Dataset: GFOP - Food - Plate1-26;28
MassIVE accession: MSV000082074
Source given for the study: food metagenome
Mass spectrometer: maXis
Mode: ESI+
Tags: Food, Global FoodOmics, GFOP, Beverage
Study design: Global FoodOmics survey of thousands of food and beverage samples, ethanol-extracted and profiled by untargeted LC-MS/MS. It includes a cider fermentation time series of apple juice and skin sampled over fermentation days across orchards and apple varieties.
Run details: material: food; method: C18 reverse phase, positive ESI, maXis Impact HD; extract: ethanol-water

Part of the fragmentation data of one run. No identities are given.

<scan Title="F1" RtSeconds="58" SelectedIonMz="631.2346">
<masses>146.0597 188.0704 189.0736 205.0974</masses>
<heights>77 999 138 318</heights>
</scan>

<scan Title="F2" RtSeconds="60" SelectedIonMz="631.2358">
<masses>146.0594 188.0710 189.0744 205.0968 206.0968</masses>
<heights>75 999 104 259 52</heights>
</scan>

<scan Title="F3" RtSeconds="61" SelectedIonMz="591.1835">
<masses>146.0593 159.0885 177.0594 188.0698 189.0755 205.0970 206.1028 345.1488</masses>
<heights>89 64 55 999 103 216 63 53</heights>
</scan>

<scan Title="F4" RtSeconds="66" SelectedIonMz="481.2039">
<masses>231.0725 259.1170 277.1296 278.1284 284.1102 301.1417 302.1233 303.1252 319.1516 320.1548 321.1541 481.2012</masses>
<heights>60 97 902 86 116 42 231 64 999 238 46 220</heights>
</scan>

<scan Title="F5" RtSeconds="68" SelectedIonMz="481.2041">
<masses>150.0943 231.0705 259.1185 277.1297 278.1325 284.1131 301.1412 302.1262 303.1295 319.1510 320.1495 481.2074</masses>
<heights>47 45 116 839 128 110 61 242 86 999 125 123</heights>
</scan>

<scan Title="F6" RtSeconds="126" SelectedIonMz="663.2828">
<masses>181.0834 185.0418 343.1365 344.1404</masses>
<heights>319 164 999 183</heights>
</scan>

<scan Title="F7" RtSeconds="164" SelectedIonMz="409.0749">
<masses>117.0333 145.0269 146.0284 149.0596 174.9695 177.0540 178.0582 199.0374 204.9821 233.0252 246.9874 409.0762</masses>
<heights>83 498 44 44 46 999 51 200 52 399 41 53</heights>
</scan>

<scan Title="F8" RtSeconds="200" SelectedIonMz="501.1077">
<masses>145.0277 150.0902 158.9944 177.0546 225.0060 243.0179 303.0405 318.0383 333.0605 334.0635 407.0249 420.0819 425.0411 499.1802</masses>
<heights>92 142 81 202 110 139 102 115 999 198 88 142 116 209</heights>
</scan>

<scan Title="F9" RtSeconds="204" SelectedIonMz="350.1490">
<masses>98.9772 109.1019 123.1171 128.9838 135.1152 139.1131 151.1104 169.1230 194.0672 201.0069 203.0768 219.0166 237.0240 267.0903</masses>
<heights>86 95 175 145 99 179 265 999 121 366 83 333 185 118</heights>
</scan>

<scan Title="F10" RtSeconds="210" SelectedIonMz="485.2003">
<masses>97.0306 127.0395 136.0736 140.0715 145.0456 146.0603 150.0887 153.0924 165.0548 165.0919 177.0535 182.0795 191.1084 485.2005</masses>
<heights>38 47 45 75 57 143 40 93 49 120 128 61 40 999</heights>
</scan>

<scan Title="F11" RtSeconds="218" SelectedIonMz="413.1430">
<masses>127.0374 145.0291 145.0992 175.0868 177.0550 191.0812 289.0540 307.1238 308.1288 325.1385 393.1307 410.1894 411.1959 413.1433</masses>
<heights>55 81 78 154 164 999 118 157 63 101 84 65 238 86</heights>
</scan>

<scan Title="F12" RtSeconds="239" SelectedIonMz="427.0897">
<masses>182.9951 201.0068 219.0168 225.0060 243.0166 261.0269 285.0268 303.0342 332.0539 333.0561 347.0764 348.0795 420.0042 421.0470</masses>
<heights>97 105 102 61 91 82 62 48 304 78 999 218 58 85</heights>
</scan>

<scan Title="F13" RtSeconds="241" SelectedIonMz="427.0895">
<masses>182.9970 201.0074 219.0164 225.0061 243.0177 261.0283 285.0276 303.0449 332.0530 333.0568 347.0761 348.0798 419.9998 421.0462</masses>
<heights>72 90 55 82 116 67 60 52 285 51 999 186 51 98</heights>
</scan>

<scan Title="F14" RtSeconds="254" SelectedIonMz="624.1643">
<masses>317.0659 540.0059 622.0291</masses>
<heights>132 101 999</heights>
</scan>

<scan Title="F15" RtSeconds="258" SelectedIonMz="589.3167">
<masses>89.0612 133.0877 177.0556 177.1106 217.1092 261.1247 282.1469 305.1513 437.2393 558.0098 586.3047 586.8056 587.3087 589.3112</masses>
<heights>62 28 25 23 24 27 34 35 32 30 366 287 94 999</heights>
</scan>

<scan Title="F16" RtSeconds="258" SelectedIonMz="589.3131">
<masses>89.0588 95.0482 133.0850 177.1138 207.0658 282.1513 347.0802 393.2066 437.2323 481.2607 586.3011 586.8062 587.3060 589.3124</masses>
<heights>68 31 128 33 38 37 30 32 46 37 378 200 142 999</heights>
</scan>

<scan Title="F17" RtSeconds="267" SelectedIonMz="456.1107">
<masses>177.0548 182.9963 201.0062 219.0177 225.0060 243.0165 261.0277 285.0259 303.0377 375.0714 376.0737 390.0922 405.1191 406.1219</masses>
<heights>80 84 147 92 82 128 77 96 92 477 92 214 999 216</heights>
</scan>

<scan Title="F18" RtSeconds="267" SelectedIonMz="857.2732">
<masses>389.1233 390.1271 391.1036</masses>
<heights>999 232 163</heights>
</scan>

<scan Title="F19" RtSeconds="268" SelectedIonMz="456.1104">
<masses>157.0170 182.9945 201.0072 219.0178 225.0075 243.0186 285.0271 347.0783 375.0709 376.0742 390.0968 391.0999 405.1184 406.1198</masses>
<heights>63 73 99 96 89 71 83 76 527 92 213 77 999 216</heights>
</scan>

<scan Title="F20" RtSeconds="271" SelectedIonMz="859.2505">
<masses>127.0386 389.1233 391.1026 392.1060</masses>
<heights>68 146 999 225</heights>
</scan>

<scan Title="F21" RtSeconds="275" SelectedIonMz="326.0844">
<masses>121.1016 323.1567</masses>
<heights>695 999</heights>
</scan>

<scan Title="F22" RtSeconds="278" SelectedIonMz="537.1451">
<masses>131.0491 201.0083 219.0175 237.0275 243.0208 375.0702 375.1771 376.0706 390.0944 391.1037 399.0970 405.1188 406.1227 419.1364</masses>
<heights>98 65 195 79 51 250 68 51 177 72 87 999 173 66</heights>
</scan>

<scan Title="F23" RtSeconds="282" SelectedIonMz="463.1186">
<masses>158.9956 182.9961 201.0070 219.0171 243.0173 261.0277 285.0266 361.0900 389.0881 390.0904 404.1106 405.1168 419.1341 420.1379</masses>
<heights>59 91 105 123 83 53 54 51 370 98 174 64 999 266</heights>
</scan>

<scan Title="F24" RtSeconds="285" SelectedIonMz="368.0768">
<masses>98.9737 110.9751 128.9849 142.9992 182.9973 201.0096 218.0189 219.0182 333.0609 334.0650 343.0449 358.0664 361.0569 362.0606</masses>
<heights>234 194 235 149 175 208 169 178 531 170 383 159 999 178</heights>
</scan>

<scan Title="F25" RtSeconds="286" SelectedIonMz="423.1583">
<masses>227.0524 245.0626 289.0533 290.0558 379.1704 423.1622</masses>
<heights>41 103 999 84 42 208</heights>
</scan>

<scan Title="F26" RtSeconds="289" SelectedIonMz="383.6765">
<masses>107.0491 216.0665 304.1313 313.1369 326.1615 354.6748 360.6754 361.1688 368.6715 369.1735 369.6786 374.6714 375.1734 383.6764</masses>
<heights>84 39 75 68 62 50 113 65 189 75 90 438 188 999</heights>
</scan>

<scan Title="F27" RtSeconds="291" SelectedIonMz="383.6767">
<masses>107.0486 298.1374 304.1328 313.1338 326.1627 354.6732 360.6729 361.1718 368.6712 369.1743 369.6778 374.6716 375.1750 383.6769</masses>
<heights>71 69 64 71 60 68 115 46 198 74 83 414 160 999</heights>
</scan>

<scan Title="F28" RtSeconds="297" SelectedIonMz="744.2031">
<masses>329.0844 411.0695 419.1339 420.1375 426.0928 440.1078 441.1164 442.1206 511.1127 535.1121 619.1345 637.1450 638.1465 685.2119</masses>
<heights>71 69 999 256 64 134 562 91 136 133 69 161 59 82</heights>
</scan>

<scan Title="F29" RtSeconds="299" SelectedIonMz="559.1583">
<masses>161.0595 193.0880 201.0051 219.0156 243.0184 297.0573 361.0887 389.0904 404.1120 405.1199 419.1342 420.1358 429.1076 511.1134</masses>
<heights>84 61 60 94 70 59 66 213 122 62 999 211 72 67</heights>
</scan>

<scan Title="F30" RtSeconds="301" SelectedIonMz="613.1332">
<masses>303.0862 347.0764 348.0794 391.1016 392.1055 405.1167 419.1342 421.0466 439.0552 465.0712 483.0804 565.0862 591.1005 609.1091</masses>
<heights>164 999 180 595 140 88 87 113 69 124 182 105 105 110</heights>
</scan>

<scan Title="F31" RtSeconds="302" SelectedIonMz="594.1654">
<masses>127.0378 297.0543 299.0529 331.0815 347.0766 348.0809 361.0586 375.0677 376.0811 390.0836 391.1033 392.1091 393.1080 405.1189</masses>
<heights>82 201 92 112 688 122 117 54 54 49 999 130 68 136</heights>
</scan>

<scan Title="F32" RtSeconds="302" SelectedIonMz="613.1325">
<masses>303.0896 347.0768 348.0807 375.0745 377.0831 391.1011 392.1030 405.1201 419.1353 421.0419 439.0608 465.0677 483.0812 609.1073</masses>
<heights>238 999 164 87 148 485 120 198 103 125 84 125 170 91</heights>
</scan>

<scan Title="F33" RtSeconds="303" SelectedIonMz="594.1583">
<masses>297.0592 331.0829 332.0508 347.0765 348.0829 361.0529 375.0734 376.0789 391.1037 392.1067 404.1057 405.1172 406.1178 419.1284</masses>
<heights>89 226 90 848 170 124 83 135 999 216 53 306 88 127</heights>
</scan>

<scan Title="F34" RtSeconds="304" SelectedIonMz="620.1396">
<masses>315.0868 331.9537 347.0771 351.9591 393.9708 405.1180 413.9763 415.9720 455.9867 475.9925 477.9900 540.0052 541.0081 558.0146</masses>
<heights>148 106 107 100 215 140 154 137 227 224 428 999 106 379</heights>
</scan>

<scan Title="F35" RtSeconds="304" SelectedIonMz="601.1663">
<masses>127.0372 332.0536 347.0758 348.0761 359.1103 375.0724 376.0803 377.0836 390.0936 391.0997 405.1177 406.1188 407.1205 419.1360</masses>
<heights>107 62 843 160 44 257 82 47 184 146 999 273 60 135</heights>
</scan>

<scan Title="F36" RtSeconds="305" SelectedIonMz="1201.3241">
<masses>347.0766 405.1184 406.1212 419.1351</masses>
<heights>191 999 197 70</heights>
</scan>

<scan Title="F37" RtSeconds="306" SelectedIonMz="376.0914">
<masses>150.0305 163.0766 178.0259 191.0707 196.0367 197.0401 211.0601 212.0635</masses>
<heights>150 58 104 205 356 47 999 145</heights>
</scan>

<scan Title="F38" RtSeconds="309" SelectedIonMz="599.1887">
<masses>127.0384 329.1010 330.1031 331.0867 347.0772 361.0914 389.0873 390.0893 391.1027 404.1096 405.1179 406.1251 419.1346 420.1346</masses>
<heights>65 999 133 78 268 114 309 73 83 169 313 91 818 150</heights>
</scan>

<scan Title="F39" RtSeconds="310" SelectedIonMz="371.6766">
<masses>230.1186 257.1124 285.1418 326.6607 327.6504 328.1526 335.6650 340.6589 341.1593 349.6642 350.1656 362.6687 363.1738 371.6763</masses>
<heights>148 198 287 244 762 250 186 526 236 999 209 255 143 851</heights>
</scan>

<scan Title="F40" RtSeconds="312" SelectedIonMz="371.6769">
<masses>230.1191 257.1091 285.1407 314.0791 326.6627 327.1591 328.1504 335.6657 340.6584 341.1545 349.6643 350.1632 362.6706 371.6764</masses>
<heights>218 180 441 193 249 202 450 246 697 227 999 409 424 766</heights>
</scan>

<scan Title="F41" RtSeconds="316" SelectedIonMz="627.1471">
<masses>345.0979 347.0757 348.0806 389.0888 390.0931 404.1127 419.1330 420.1404 421.0444 439.0554 511.1109 547.0767 565.0853 624.0324</masses>
<heights>67 600 173 124 80 104 999 237 150 109 131 115 90 542</heights>
</scan>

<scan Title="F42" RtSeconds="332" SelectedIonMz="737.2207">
<masses>365.1005 366.1026 380.0867 395.1108 396.1142</masses>
<heights>970 206 57 999 222</heights>
</scan>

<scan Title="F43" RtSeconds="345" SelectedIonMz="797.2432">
<masses>395.1101 396.0833 396.1163 410.0954 411.1004 419.1343 425.1205 426.1262</masses>
<heights>386 49 115 135 59 52 999 267</heights>
</scan>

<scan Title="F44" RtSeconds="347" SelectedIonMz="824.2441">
<masses>395.0744 410.0975 425.1214 426.1247 623.1781 623.6795</masses>
<heights>79 107 999 163 79 60</heights>
</scan>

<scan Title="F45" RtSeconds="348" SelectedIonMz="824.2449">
<masses>395.0738 410.0972 425.1217 426.1248</masses>
<heights>88 107 999 172</heights>
</scan>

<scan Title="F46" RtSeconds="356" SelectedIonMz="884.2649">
<masses>425.0849 440.1082 446.1053 454.1188 455.1317 456.1351 653.1708 653.6726 660.6822 661.1842 668.1942 668.6961 669.1972 669.6982</masses>
<heights>56 111 55 40 999 166 88 61 76 57 374 291 139 42</heights>
</scan>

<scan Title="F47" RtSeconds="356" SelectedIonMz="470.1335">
<masses>402.0624 416.0594 417.0834 422.0784 423.0814 424.0716 431.0820 432.0853 437.1005 439.0946 440.0868 441.0889 446.1055 455.1107</masses>
<heights>117 72 95 106 50 64 999 111 42 160 502 44 139 84</heights>
</scan>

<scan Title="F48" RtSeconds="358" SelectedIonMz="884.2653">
<masses>425.0855 440.1087 455.1324 456.1358 653.1713 668.1949 668.6964 669.1979</masses>
<heights>58 109 999 167 44 169 129 63</heights>
</scan>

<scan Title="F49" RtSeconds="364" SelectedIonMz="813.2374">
<masses>365.0645 373.1284 380.0874 395.1107 396.1142 441.1166</masses>
<heights>83 47 115 999 246 84</heights>
</scan>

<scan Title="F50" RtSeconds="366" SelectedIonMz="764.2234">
<masses>365.0637 380.0871 395.1106 396.1138</masses>
<heights>121 148 999 150</heights>
</scan>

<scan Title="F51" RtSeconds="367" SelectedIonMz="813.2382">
<masses>365.0624 380.0868 395.1108 396.1139 441.1165</masses>
<heights>78 162 999 224 103</heights>
</scan>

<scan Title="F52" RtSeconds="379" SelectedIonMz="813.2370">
<masses>395.0732 410.0977 411.1048 425.1207 426.1250 437.1959 438.2003</masses>
<heights>71 136 110 999 250 187 44</heights>
</scan>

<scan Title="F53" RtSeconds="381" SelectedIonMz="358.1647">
<masses>131.0015 147.0304 149.0114 156.0358 170.9973 191.0248 203.0245 228.0580 277.1378 293.0537 311.0677 317.1797 335.1891 358.1669</masses>
<heights>526 280 562 999 190 270 146 195 213 211 220 248 311 151</heights>
</scan>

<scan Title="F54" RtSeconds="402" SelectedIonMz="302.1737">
<masses>107.0481 133.0290 134.0368 135.0442 136.0479 161.0525 161.0946 175.0757 178.0502 179.0526 189.0931 192.0674 201.0893 257.1524</masses>
<heights>59 141 97 499 71 54 53 55 999 67 112 42 93 138</heights>
</scan>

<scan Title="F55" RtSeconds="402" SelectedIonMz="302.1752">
<masses>107.0486 133.0286 134.0336 135.0431 136.0460 145.0661 147.0443 161.0950 175.0741 178.0492 179.0533 189.0899 201.0880 257.1523</masses>
<heights>90 129 105 510 47 61 51 65 79 999 71 105 57 100</heights>
</scan>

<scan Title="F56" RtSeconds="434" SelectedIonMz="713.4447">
<masses>713.4446</masses>
<heights>999</heights>
</scan>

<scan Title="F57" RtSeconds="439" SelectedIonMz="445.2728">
<masses>98.9850 133.1035 155.0108 156.0140 183.0419</masses>
<heights>290 40 999 40 557</heights>
</scan>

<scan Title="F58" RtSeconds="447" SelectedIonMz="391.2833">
<masses>331.0808 356.0918 359.0795 360.0778 389.1234 391.2832</masses>
<heights>70 47 150 37 122 999</heights>
</scan>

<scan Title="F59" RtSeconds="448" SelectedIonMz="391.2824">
<masses>331.0782 359.0753 360.0798 374.0954 389.1225 391.2811</masses>
<heights>80 338 63 69 98 999</heights>
</scan>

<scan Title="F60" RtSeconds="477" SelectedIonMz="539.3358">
<masses>269.1127 293.2089 539.3343</masses>
<heights>49 374 999</heights>
</scan>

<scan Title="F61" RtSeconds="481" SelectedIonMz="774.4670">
<masses>184.0734 185.0762 283.2632 284.2685 605.5488 606.5497 609.4536 610.4500 771.4534 771.5018 771.9618 772.4652 774.4673</masses>
<heights>999 63 191 46 99 51 92 40 69 40 51 43 447</heights>
</scan>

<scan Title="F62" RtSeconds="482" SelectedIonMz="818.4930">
<masses>133.0872 184.0756 283.2645 284.2663 477.3945 631.5648 632.5560 815.4965 815.9861 816.4842 818.4935</masses>
<heights>43 49 322 75 39 313 111 77 88 82 999</heights>
</scan>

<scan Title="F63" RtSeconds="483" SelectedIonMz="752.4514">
<masses>283.2631 284.2675 579.5317 580.5355 686.4161 749.4467 749.9453 750.4621 752.4518</masses>
<heights>399 72 79 69 45 171 140 78 999</heights>
</scan>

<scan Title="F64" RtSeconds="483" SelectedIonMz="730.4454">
<masses>133.0842 283.2644 284.2635 377.2660 664.3951 727.4301 727.9411 728.4315 730.4382</masses>
<heights>74 394 86 133 50 74 77 82 999</heights>
</scan>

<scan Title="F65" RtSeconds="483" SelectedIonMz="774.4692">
<masses>184.0736 185.0764 195.0038 283.2633 605.5460 606.5491 609.4536 610.4519 771.9509 774.4655</masses>
<heights>999 48 45 217 89 41 125 40 41 552</heights>
</scan>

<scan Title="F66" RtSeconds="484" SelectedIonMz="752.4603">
<masses>133.0845 283.2625 284.2656 579.5316 686.4142 749.4445 749.9412 750.4487 750.9330 752.4523</masses>
<heights>72 338 72 109 47 130 113 92 35 999</heights>
</scan>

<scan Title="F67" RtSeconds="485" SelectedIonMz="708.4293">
<masses>283.2631 284.2649 705.4189 705.9198 706.4089 706.8859 708.4261</masses>
<heights>266 81 119 94 40 41 999</heights>
</scan>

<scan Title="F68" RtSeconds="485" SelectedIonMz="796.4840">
<masses>184.0730 195.0019 251.1985 283.2608 284.2685 477.3942 793.4746 793.9711 794.4728 796.4795</masses>
<heights>999 94 87 386 47 62 87 94 66 725</heights>
</scan>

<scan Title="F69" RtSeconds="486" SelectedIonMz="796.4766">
<masses>184.0739 195.0025 233.1888 251.2001 269.2112 283.2663 284.2672 459.3832 477.3963 793.4758 793.9705 794.4800 796.4810</masses>
<heights>999 61 48 101 90 211 53 58 79 61 133 43 757</heights>
</scan>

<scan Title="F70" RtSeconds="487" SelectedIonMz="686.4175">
<masses>133.0885 177.1143 283.2638 683.4012 683.8993 684.3953 686.4136</masses>
<heights>69 50 475 126 123 64 999</heights>
</scan>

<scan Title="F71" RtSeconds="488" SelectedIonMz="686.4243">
<masses>283.2636 284.2671 381.1579 683.4048 683.9166 684.4113 684.9142 686.4161</masses>
<heights>341 71 44 121 74 90 50 999</heights>
</scan>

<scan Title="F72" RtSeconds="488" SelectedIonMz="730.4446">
<masses>133.0864 283.2635 284.2667 377.2639 631.5647 727.4324 727.9321 728.4344 730.4412</masses>
<heights>77 357 124 54 40 150 111 56 999</heights>
</scan>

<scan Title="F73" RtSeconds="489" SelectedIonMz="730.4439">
<masses>177.1145 184.0755 255.2328 283.2638 284.2667 309.2757 377.2657 631.5664 727.4394 727.9329 728.4250 730.4419</masses>
<heights>54 70 62 401 96 51 209 54 101 81 91 999</heights>
</scan>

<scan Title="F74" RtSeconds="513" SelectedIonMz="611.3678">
<masses>283.2631 284.2690 311.2938 611.3696</masses>
<heights>124 45 33 999</heights>
</scan>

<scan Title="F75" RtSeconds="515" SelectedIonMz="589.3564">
<masses>283.2619 284.2701 311.2928 558.0143 587.5498 589.3564</masses>
<heights>105 23 37 49 266 999</heights>
</scan>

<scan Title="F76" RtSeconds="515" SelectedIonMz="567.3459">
<masses>282.2784 283.2654 284.2740 299.3058 309.3218 310.3081 311.3220 327.3358 564.3326 567.3442</masses>
<heights>71 106 14 23 18 50 18 18 14 999</heights>
</scan>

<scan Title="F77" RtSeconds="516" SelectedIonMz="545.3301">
<masses>283.2630 284.2614 339.2202 545.3301</masses>
<heights>134 25 11 999</heights>
</scan>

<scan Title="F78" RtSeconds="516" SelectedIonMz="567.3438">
<masses>281.2938 282.2794 283.2610 284.2656 299.3078 309.3287 310.3115 311.3114 327.3353 565.5629 567.3419</masses>
<heights>40 338 188 48 45 41 331 54 56 54 999</heights>
</scan>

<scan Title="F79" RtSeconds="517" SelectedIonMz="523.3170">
<masses>283.2628 284.2689 523.3179</masses>
<heights>197 57 999</heights>
</scan>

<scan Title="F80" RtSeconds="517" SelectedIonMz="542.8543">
<masses>283.2634 284.2671 506.3655</masses>
<heights>999 255 167</heights>
</scan>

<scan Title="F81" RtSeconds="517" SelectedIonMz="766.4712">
<masses>133.0850 184.0739 185.0738 311.2973 763.6066 766.4672</masses>
<heights>67 999 79 231 118 683</heights>
</scan>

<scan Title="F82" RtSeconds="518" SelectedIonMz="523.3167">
<masses>283.2623 284.2655 523.3181</masses>
<heights>102 27 999</heights>
</scan>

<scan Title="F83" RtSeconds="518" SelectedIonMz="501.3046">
<masses>283.2621 284.2646 498.7987 501.3055</masses>
<heights>203 43 26 999</heights>
</scan>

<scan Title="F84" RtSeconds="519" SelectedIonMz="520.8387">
<masses>283.2627</masses>
<heights>999</heights>
</scan>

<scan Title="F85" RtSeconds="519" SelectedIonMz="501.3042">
<masses>283.2595 284.2694 501.3046</masses>
<heights>127 44 999</heights>
</scan>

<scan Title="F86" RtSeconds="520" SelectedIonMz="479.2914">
<masses>283.2604 284.2641 479.2913</masses>
<heights>395 79 999</heights>
</scan>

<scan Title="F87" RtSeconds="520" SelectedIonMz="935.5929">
<masses>283.2659 284.2685 810.5992 935.5933</masses>
<heights>36 21 14 999</heights>
</scan>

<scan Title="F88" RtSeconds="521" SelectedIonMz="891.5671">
<masses>133.0849 283.0197 283.2654 284.2678 311.2991 427.2438 810.6141 832.5071 855.0201 891.5666</masses>
<heights>5 7 19 11 6 6 6 6 9 999</heights>
</scan>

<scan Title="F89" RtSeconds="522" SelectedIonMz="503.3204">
<masses>283.2641 284.2665 339.2215 501.3075 503.3199</masses>
<heights>212 53 43 55 999</heights>
</scan>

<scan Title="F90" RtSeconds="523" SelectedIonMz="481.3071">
<masses>283.2644 478.2916 479.3364 479.7854 481.3053</masses>
<heights>274 72 64 54 999</heights>
</scan>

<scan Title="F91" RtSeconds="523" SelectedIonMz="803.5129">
<masses>146.9825 184.0733 185.0767 195.0035 311.2920 800.6183 801.6138 803.5135</masses>
<heights>15 335 31 21 14 37 18 999</heights>
</scan>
